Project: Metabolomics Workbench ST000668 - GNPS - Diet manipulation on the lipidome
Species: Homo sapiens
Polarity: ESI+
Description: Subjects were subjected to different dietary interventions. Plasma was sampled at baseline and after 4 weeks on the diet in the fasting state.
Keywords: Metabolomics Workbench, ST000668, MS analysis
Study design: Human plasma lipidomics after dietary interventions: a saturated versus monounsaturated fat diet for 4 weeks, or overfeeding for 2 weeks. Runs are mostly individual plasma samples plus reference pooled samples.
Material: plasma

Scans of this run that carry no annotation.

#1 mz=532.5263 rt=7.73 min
m/z (Th) | 143.0155 | 149.0980 | 151.0943 | 165.0928 | 187.1463 | 329.2079 | 394.3582 | 429.3721 | 515.4127 | 532.5308
int | 55 | 17 | 76 | 84 | 16 | 16 | 6 | 100 | 26 | 20

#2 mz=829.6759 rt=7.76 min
m/z (Th) | 184.0726 | 628.5995 | 646.6125 | 799.6665 | 808.6667 | 818.6069 | 825.6747 | 826.5792 | 826.6767 | 829.6801
int | 28 | 8 | 10 | 11 | 22 | 10 | 52 | 18 | 100 | 40

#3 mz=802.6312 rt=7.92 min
m/z (Th) | 184.0734 | 799.6661 | 802.6411
int | 37 | 88 | 100

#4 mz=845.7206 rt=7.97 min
m/z (Th) | 184.0727 | 652.5995 | 776.5905 | 787.6019 | 787.6681 | 809.6501 | 835.6658 | 845.7180
int | 16 | 16 | 30 | 4 | 56 | 9 | 100 | 11

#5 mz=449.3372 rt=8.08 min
m/z (Th) | 59.0622 | 149.0231 | 167.0343 | 191.0693 | 209.0789 | 279.1602 | 301.1461 | 391.2851 | 413.2666
int | 40 | 100 | 17 | 9 | 11 | 10 | 4 | 19 | 25

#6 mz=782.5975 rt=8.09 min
m/z (Th) | 184.0732 | 339.2902 | 603.5325 | 638.5738 | 774.6391
int | 39 | 27 | 42 | 17 | 100

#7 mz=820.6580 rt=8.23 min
m/z (Th) | 184.0738 | 264.2681 | 576.5351 | 600.6077 | 618.6161 | 762.5983 | 780.6711 | 790.6477 | 798.6326 | 820.6484
int | 19 | 10 | 4 | 6 | 18 | 5 | 43 | 92 | 100 | 65

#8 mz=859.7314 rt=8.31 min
m/z (Th) | 184.0732 | 801.6798 | 827.6943 | 831.6881 | 859.7249
int | 21 | 61 | 100 | 42 | 11

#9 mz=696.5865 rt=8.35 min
m/z (Th) | 250.2526 | 262.2534 | 264.2671 | 280.2641 | 293.2100 | 311.2961 | 369.3520 | 581.5391 | 590.5864 | 598.5886 | 608.5972 | 616.6017 | 634.5135 | 634.6138 | 661.5516 | 696.5917
int | 8 | 35 | 5 | 5 | 4 | 5 | 50 | 11 | 19 | 9 | 4 | 100 | 5 | 24 | 5 | 20

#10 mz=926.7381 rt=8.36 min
m/z (Th) | 262.2535 | 293.2127 | 311.2958 | 369.3517 | 573.4906 | 581.5428 | 590.5863 | 598.5906 | 599.5016 | 608.5959 | 611.4636 | 616.6031 | 629.4742 | 634.5146 | 634.6120 | 661.5542 | 696.5920 | 696.6458 | 891.7031 | 909.7015 | 926.7344
int | 6 | 4 | 5 | 55 | 3 | 16 | 10 | 4 | 6 | 3 | 4 | 53 | 4 | 2 | 12 | 8 | 33 | 23 | 11 | 2 | 100

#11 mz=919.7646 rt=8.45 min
m/z (Th) | 640.5977 | 764.5934 | 823.6675 | 919.7689
int | 14 | 27 | 100 | 9

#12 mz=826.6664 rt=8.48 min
m/z (Th) | 184.0732 | 252.2695 | 264.2694 | 282.2802 | 586.5907 | 604.6025 | 622.6131 | 826.6677
int | 21 | 3 | 38 | 5 | 8 | 79 | 14 | 100

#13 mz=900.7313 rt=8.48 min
m/z (Th) | 184.0727 | 604.6027 | 622.6111 | 826.6663 | 837.6800
int | 14 | 21 | 4 | 100 | 5

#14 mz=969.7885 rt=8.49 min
m/z (Th) | 184.0729 | 573.4869 | 603.4632 | 604.6036 | 627.4576 | 629.4743 | 826.6658 | 837.6813 | 883.7061 | 900.6846 | 969.7839
int | 6 | 7 | 7 | 15 | 6 | 8 | 91 | 6 | 4 | 100 | 62

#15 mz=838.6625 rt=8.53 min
m/z (Th) | 184.0728 | 335.2180 | 630.6149 | 654.6112 | 655.6168 | 680.6624 | 703.5612 | 778.6040 | 779.6090
int | 6 | 6 | 16 | 7 | 41 | 11 | 100 | 8 | 93

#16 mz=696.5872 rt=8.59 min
m/z (Th) | 149.0228 | 167.0336 | 191.0702 | 279.1606 | 369.3510 | 391.2827
int | 100 | 14 | 4 | 7 | 19 | 15

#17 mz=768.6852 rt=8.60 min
m/z (Th) | 184.0718 | 369.3511 | 391.2839 | 581.5472 | 696.5909 | 726.5513 | 726.6375 | 768.6814
int | 4 | 28 | 6 | 4 | 4 | 6 | 100 | 13

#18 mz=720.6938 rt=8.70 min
m/z (Th) | 59.0625 | 184.0736 | 264.2685 | 278.2841 | 296.2929 | 369.3503 | 579.5314 | 600.6032 | 618.6185 | 626.6199 | 636.6271 | 644.6333 | 662.5417 | 662.6414 | 720.6985
int | 4 | 6 | 25 | 28 | 4 | 16 | 10 | 7 | 82 | 11 | 16 | 100 | 9 | 28 | 19

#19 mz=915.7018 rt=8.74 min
m/z (Th) | 658.6100 | 841.6068 | 878.6974 | 900.6788 | 915.7039
int | 7 | 15 | 85 | 100 | 97

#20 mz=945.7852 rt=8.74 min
m/z (Th) | 841.6059 | 878.6970 | 900.6783 | 915.7017 | 945.7837
int | 6 | 35 | 38 | 100 | 41

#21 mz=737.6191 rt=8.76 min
m/z (Th) | 59.0625 | 369.3520 | 370.3554 | 663.5689 | 698.6085 | 723.5388 | 723.6127 | 723.7291 | 737.6190
int | 18 | 100 | 29 | 10 | 25 | 5 | 10 | 8 | 57

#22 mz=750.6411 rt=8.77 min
m/z (Th) | 369.3515 | 698.6070 | 737.6208 | 739.6331 | 750.6381
int | 16 | 6 | 23 | 100 | 15

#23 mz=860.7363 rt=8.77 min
m/z (Th) | 184.0733 | 737.6172 | 739.6304 | 750.6391 | 825.6969 | 829.7156 | 860.7304
int | 30 | 6 | 29 | 7 | 23 | 100 | 13

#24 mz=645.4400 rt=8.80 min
m/z (Th) | 149.0235 | 167.0342 | 279.1581 | 391.2846 | 645.4439
int | 100 | 11 | 5 | 10 | 5

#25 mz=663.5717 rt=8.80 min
m/z (Th) | 149.0231 | 167.0341 | 191.0736 | 209.0804 | 279.1592 | 391.2835 | 645.4476 | 645.5654 | 645.6358
int | 100 | 14 | 7 | 8 | 9 | 19 | 31 | 10 | 15

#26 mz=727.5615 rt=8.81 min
m/z (Th) | 359.2203 | 369.3519 | 370.3528 | 391.2844 | 645.4437 | 645.5613 | 645.6397 | 705.4919 | 722.5057 | 722.6134 | 727.5566
int | 8 | 100 | 8 | 12 | 20 | 6 | 16 | 4 | 5 | 16 | 96

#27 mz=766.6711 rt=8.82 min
m/z (Th) | 88.1130 | 184.0734 | 359.2181 | 369.3509 | 722.6055 | 726.5500 | 726.6367 | 727.5634 | 727.6436 | 763.6186 | 766.6697
int | 23 | 8 | 3 | 10 | 3 | 3 | 33 | 31 | 19 | 62 | 100

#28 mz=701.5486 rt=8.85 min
m/z (Th) | 149.0225 | 161.1321 | 177.0426 | 195.0155 | 195.0546 | 219.0561 | 219.0899 | 237.0624 | 279.0946 | 279.1117 | 301.1396 | 333.2037 | 369.3507 | 370.3538 | 371.3651 | 413.2646 | 701.5473
int | 2 | 2 | 2 | 3 | 2 | 4 | 2 | 4 | 5 | 2 | 3 | 10 | 18 | 2 | 1 | 34 | 100

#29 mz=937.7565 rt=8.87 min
m/z (Th) | 599.5026 | 600.5021 | 604.5355 | 615.4979 | 616.4972 | 774.6279 | 851.7041 | 886.7449 | 898.7534 | 902.7271 | 906.7695 | 933.7089 | 933.7814 | 937.7463
int | 3 | 4 | 3 | 4 | 4 | 3 | 12 | 5 | 6 | 19 | 6 | 61 | 19 | 100

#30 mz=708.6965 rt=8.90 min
m/z (Th) | 59.0628 | 264.2693 | 282.2796 | 607.5649 | 614.6221 | 632.6349 | 650.6450 | 708.6977
int | 14 | 42 | 6 | 7 | 10 | 100 | 19 | 45

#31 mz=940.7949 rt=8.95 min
m/z (Th) | 603.5334 | 613.4810 | 615.4979 | 672.6242 | 773.6293 | 851.6962 | 877.7265 | 879.7427 | 880.7410 | 897.7510 | 905.7469 | 915.7003 | 915.7739 | 927.6964 | 927.7667 | 932.7016 | 932.7914 | 940.7922
int | 11 | 5 | 15 | 8 | 6 | 6 | 16 | 6 | 4 | 17 | 7 | 15 | 4 | 4 | 14 | 12 | 84 | 100

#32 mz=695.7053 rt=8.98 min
m/z (Th) | 264.2689 | 268.2991 | 282.2761 | 340.3560 | 495.4333 | 551.5059 | 580.5349 | 590.6259 | 602.6132 | 608.6304 | 614.6190 | 632.6309 | 650.6432 | 650.6840 | 656.5676 | 656.6520 | 695.6959
int | 27 | 19 | 5 | 8 | 4 | 4 | 28 | 16 | 6 | 58 | 7 | 83 | 35 | 4 | 4 | 100 | 6

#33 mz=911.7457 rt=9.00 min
m/z (Th) | 571.4710 | 573.4868 | 574.4895 | 575.5038 | 576.5073 | 597.4875 | 599.5038 | 600.5069 | 613.4844 | 614.4835 | 835.7178 | 853.7279 | 867.7057 | 876.7160 | 884.7255 | 888.7616 | 894.7255 | 911.7359
int | 4 | 7 | 3 | 10 | 4 | 8 | 6 | 4 | 3 | 5 | 3 | 76 | 8 | 19 | 4 | 27 | 12 | 100

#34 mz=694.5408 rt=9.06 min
m/z (Th) | 369.3514 | 579.5334 | 645.5630 | 646.6469 | 664.6605 | 686.5482 | 686.6390 | 694.5336
int | 20 | 18 | 4 | 22 | 4 | 24 | 100 | 4

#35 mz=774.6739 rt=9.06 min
m/z (Th) | 369.3518 | 579.5323 | 645.5541 | 646.6455 | 686.5542 | 686.6392 | 694.5280
int | 18 | 32 | 4 | 20 | 29 | 100 | 4

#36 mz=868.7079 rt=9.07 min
m/z (Th) | 184.0736 | 299.0605 | 355.0695 | 369.3549 | 579.5334 | 645.5552 | 646.6503 | 686.5529 | 686.6393 | 694.5242 | 774.6492 | 832.2362 | 832.5818 | 832.7183 | 868.7049
int | 11 | 5 | 10 | 12 | 31 | 7 | 16 | 36 | 100 | 5 | 32 | 24 | 10 | 7 | 53

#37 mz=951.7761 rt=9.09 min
m/z (Th) | 549.4871 | 573.4886 | 575.5032 | 599.5046 | 601.5176 | 611.4645 | 613.4802 | 615.4958 | 875.7109 | 893.7194 | 904.7245 | 910.7266 | 951.7712
int | 8 | 5 | 6 | 8 | 10 | 10 | 20 | 4 | 25 | 57 | 32 | 100 | 67

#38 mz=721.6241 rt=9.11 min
m/z (Th) | 59.0626 | 317.2109 | 369.3514 | 370.3580 | 647.4556 | 685.5508 | 708.6235 | 708.6949 | 721.6208
int | 24 | 5 | 23 | 4 | 79 | 100 | 41 | 8 | 61

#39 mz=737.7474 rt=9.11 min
m/z (Th) | 59.0631 | 88.1128 | 317.2099 | 369.3516 | 370.3543 | 647.4573 | 685.5494 | 708.6259 | 708.6832 | 721.4963 | 721.6180 | 737.7475
int | 8 | 6 | 5 | 20 | 5 | 75 | 100 | 39 | 9 | 4 | 82 | 15

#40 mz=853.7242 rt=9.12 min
m/z (Th) | 184.0728 | 597.4839 | 647.4597 | 685.5525 | 708.6274 | 721.6239 | 737.5712 | 737.6139 | 737.7449 | 750.5601 | 750.6710 | 766.5810 | 766.6648 | 782.5671 | 793.6229 | 853.7227
int | 14 | 4 | 4 | 6 | 2 | 5 | 1 | 2 | 1 | 2 | 4 | 2 | 5 | 25 | 1 | 100
